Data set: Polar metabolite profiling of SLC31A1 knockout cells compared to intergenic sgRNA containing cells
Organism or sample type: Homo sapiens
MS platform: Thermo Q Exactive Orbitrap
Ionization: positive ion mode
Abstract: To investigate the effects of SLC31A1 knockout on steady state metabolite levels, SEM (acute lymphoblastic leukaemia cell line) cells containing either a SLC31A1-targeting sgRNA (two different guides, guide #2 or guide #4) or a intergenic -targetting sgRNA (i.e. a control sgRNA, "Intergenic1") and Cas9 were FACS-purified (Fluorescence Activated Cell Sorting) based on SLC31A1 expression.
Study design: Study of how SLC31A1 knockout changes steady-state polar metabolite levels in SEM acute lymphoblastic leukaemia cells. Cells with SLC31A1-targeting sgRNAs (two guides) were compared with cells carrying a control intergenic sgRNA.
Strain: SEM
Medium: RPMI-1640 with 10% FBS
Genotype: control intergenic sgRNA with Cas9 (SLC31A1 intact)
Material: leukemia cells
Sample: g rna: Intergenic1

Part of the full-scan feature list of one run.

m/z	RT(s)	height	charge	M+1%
104.107	575	1.3e7	-	-
104.107	578	1.5e7	1	5
165.088	578	5.0e6	-	-
229.082	578	1.7e6	1	9
233.077	579	3.3e6	-	-
76.039	582	1.4e6	-	-
399.144	583	2.2e7	1	17
250.093	583	2.1e6	1	9
234.077	583	1.9e6	-	-
106.050	585	1.9e6	-	-
125.000	586	8.3e6	-	-
102.055	586	8.1e6	-	-
86.096	586	1.5e6	-	-
216.063	586	1.3e6	-	-
184.009	587	2.8e6	-	-
263.049	587	2.2e6	-	-
265.111	587	1.5e6	1	15
84.044	589	1.4e7	1	5
184.073	590	1.6e9	1	6
148.060	590	1.7e8	1	0
367.139	590	6.1e7	1	10
262.050	590	5.6e7	1	4
125.000	590	1.2e7	-	-
427.105	590	5.2e6	1	14
185.070	590	5.0e6	-	-
131.053	590	4.4e6	-	-
154.074	590	3.9e6	-	-
395.160	590	3.6e6	1	15
86.096	590	2.4e6	-	-
389.121	590	1.8e6	-	-
136.064	590	1.2e6	-	-
102.055	591	1.3e7	1	4
149.064	591	8.4e6	1	4
98.984	591	3.0e6	-	-
84.044	593	1.4e7	1	5
184.080	593	9.1e6	-	-
184.006	593	4.8e6	-	-
184.138	593	3.3e6	-	-
184.097	593	1.5e6	-	-
184.047	593	1.4e6	-	-
206.055	594	9.6e6	1	6
222.029	594	2.1e6	-	-
131.118	595	6.1e6	1	9
184.087	596	1.9e6	-	-
159.076	598	1.9e6	-	-
176.103	598	1.8e6	-	-
136.060	599	2.2e6	-	-
114.091	599	1.8e6	1	10
83.060	599	1.7e6	-	-
688.133	599	1.4e6	1	24
131.118	601	6.8e6	-	-
340.027	601	2.6e6	-	-
508.072	603	6.0e6	1	19
527.051	603	1.8e6	-	-
134.045	603	1.6e6	-	-
139.055	603	1.5e6	-	-
505.069	604	4.0e7	1	20
131.118	604	6.1e6	-	-
147.076	605	3.9e6	-	-
428.036	606	2.5e6	1	13
118.086	609	6.7e6	-	-
83.060	609	1.6e6	-	-
152.047	609	1.4e6	-	-
250.092	611	3.7e6	1	9
234.077	611	3.1e6	-	-
166.071	613	5.4e7	-	-
102.055	616	2.2e6	-	-
120.065	617	2.9e6	1	4
245.113	617	2.5e6	1	12
166.071	618	7.1e7	1	6
608.088	618	2.2e6	1	24
230.066	621	3.1e6	-	-
260.076	628	7.4e6	1	11
231.097	630	2.4e6	1	10
144.982	630	1.3e6	-	-
275.087	631	1.8e6	1	14
102.055	632	1.8e6	-	-
134.118	634	1.2e6	1	8
249.045	635	2.2e6	-	-
231.011	638	3.5e6	1	7
269.077	640	1.3e6	1	13
104.071	642	3.9e6	-	-
207.061	642	3.0e6	1	7
263.123	645	4.1e6	1	12
128.034	647	4.2e6	1	5
172.024	647	1.7e6	1	7
618.197	650	1.5e6	-	-
618.322	653	1.2e6	-	-
203.052	654	1.4e6	1	7
618.072	655	1.9e6	-	-
136.062	656	2.9e6	-	-
617.821	657	1.6e6	-	-
706.081	659	1.6e6	-	-
706.224	659	1.5e6	-	-
508.003	661	1.4e7	1	11
570.998	661	1.8e6	1	27
529.971	662	4.3e6	1	24
136.062	662	3.3e6	-	-
617.946	662	2.0e6	-	-
261.071	666	2.5e6	1	9
